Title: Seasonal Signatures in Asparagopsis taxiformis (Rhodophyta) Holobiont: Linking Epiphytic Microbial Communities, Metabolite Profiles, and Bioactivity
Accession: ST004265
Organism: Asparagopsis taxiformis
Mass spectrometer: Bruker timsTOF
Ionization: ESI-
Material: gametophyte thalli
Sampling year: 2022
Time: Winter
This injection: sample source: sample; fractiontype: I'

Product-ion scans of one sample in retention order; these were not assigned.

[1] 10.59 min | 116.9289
strong (>30%): 116.9286
medium (5-30%): 100.9260

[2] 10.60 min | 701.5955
strong (>30%): 641.5737 642.5773
medium (5-30%): 643.5775 312.2921
weak (<5%): 313.2952 641.5302 641.6122 496.2775

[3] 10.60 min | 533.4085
strong (>30%): 473.3857 474.3884
medium (5-30%): 475.3820
weak (<5%): 126.9048

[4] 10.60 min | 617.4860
strong (>30%): 363.1859 531.3730 601.4525 617.4846 364.1852
medium (5-30%): 602.4570 532.3726 603.4435 533.3730 603.4656

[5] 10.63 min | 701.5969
strong (>30%): 641.5725 642.5753
medium (5-30%): 643.5756 312.2905
weak (<5%): 227.2030

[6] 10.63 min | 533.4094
strong (>30%): 473.3858 474.3883
medium (5-30%): 475.3876

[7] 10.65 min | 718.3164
strong (>30%): 312.2905
medium (5-30%): 313.2964 126.9040 591.4305
weak (<5%): 682.6407

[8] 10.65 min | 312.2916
strong (>30%): 311.1701

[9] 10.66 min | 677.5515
strong (>30%): 126.9059 617.4825

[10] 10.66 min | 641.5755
strong (>30%): 641.5728
medium (5-30%): 255.2304

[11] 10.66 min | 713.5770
strong (>30%): 713.5720
medium (5-30%): 362.4937 241.2145

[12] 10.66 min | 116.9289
strong (>30%): 116.9282 100.9260

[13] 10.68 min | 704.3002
strong (>30%): 642.5784 643.5751
medium (5-30%): 641.5707 644.5776 312.2901
weak (<5%): 313.2949 642.0136 642.6241

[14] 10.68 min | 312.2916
strong (>30%): 101.0242

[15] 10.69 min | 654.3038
strong (>30%): 112.9860
medium (5-30%): 162.9827 118.9915 312.2912 352.2867 116.9282

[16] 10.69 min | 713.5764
strong (>30%): 713.5803
medium (5-30%): 281.2503 651.9288 669.6044

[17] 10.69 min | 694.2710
strong (>30%): 126.9037

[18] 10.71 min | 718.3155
strong (>30%): 312.2910
medium (5-30%): 313.2947
weak (<5%): 314.3018 578.2742 514.2707 683.6309

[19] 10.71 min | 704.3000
strong (>30%): 642.5768 643.5787
medium (5-30%): 641.5743 644.5753 312.2925
weak (<5%): 642.6280 312.2760

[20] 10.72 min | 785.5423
strong (>30%): 253.2182
medium (5-30%): 489.3052 254.2217 531.3723 725.5247 532.3740
weak (<5%): 490.2952 726.5194 769.6324 126.9047 235.0806 255.2282 251.1999 531.3952 725.4896

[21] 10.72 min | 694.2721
strong (>30%): 218.8300 216.8368

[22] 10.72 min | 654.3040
strong (>30%): 162.9825 118.9927 312.2902
medium (5-30%): 112.9852 313.2954 119.9976
weak (<5%): 116.9275 359.0161 163.9855 411.2916 366.2961 255.2341

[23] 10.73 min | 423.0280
strong (>30%): 423.4212

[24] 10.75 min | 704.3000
strong (>30%): 642.5747 643.5743
medium (5-30%): 644.5773 641.5754 645.5797 312.2906
weak (<5%): 313.2937 227.2046 306.0117 408.9959 644.5373

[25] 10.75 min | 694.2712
strong (>30%): 126.9048 675.4725

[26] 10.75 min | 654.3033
strong (>30%): 162.9832 118.9930 312.2913
medium (5-30%): 112.9860 313.2979
weak (<5%): 116.9294

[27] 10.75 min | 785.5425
strong (>30%): 253.2177
medium (5-30%): 489.3085 254.2234 725.5224 531.3757 235.0825
weak (<5%): 116.9294 126.9060 726.5299 532.3688 769.6451 141.0182 727.5301

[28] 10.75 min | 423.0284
strong (>30%): 365.1653

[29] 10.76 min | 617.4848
strong (>30%): 363.1863 531.3757 601.4504 532.3771 602.4533 617.4855 364.1860
medium (5-30%): 365.1876 533.3681 603.4598 381.1946

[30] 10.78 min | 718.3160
strong (>30%): 312.2917
medium (5-30%): 313.2946
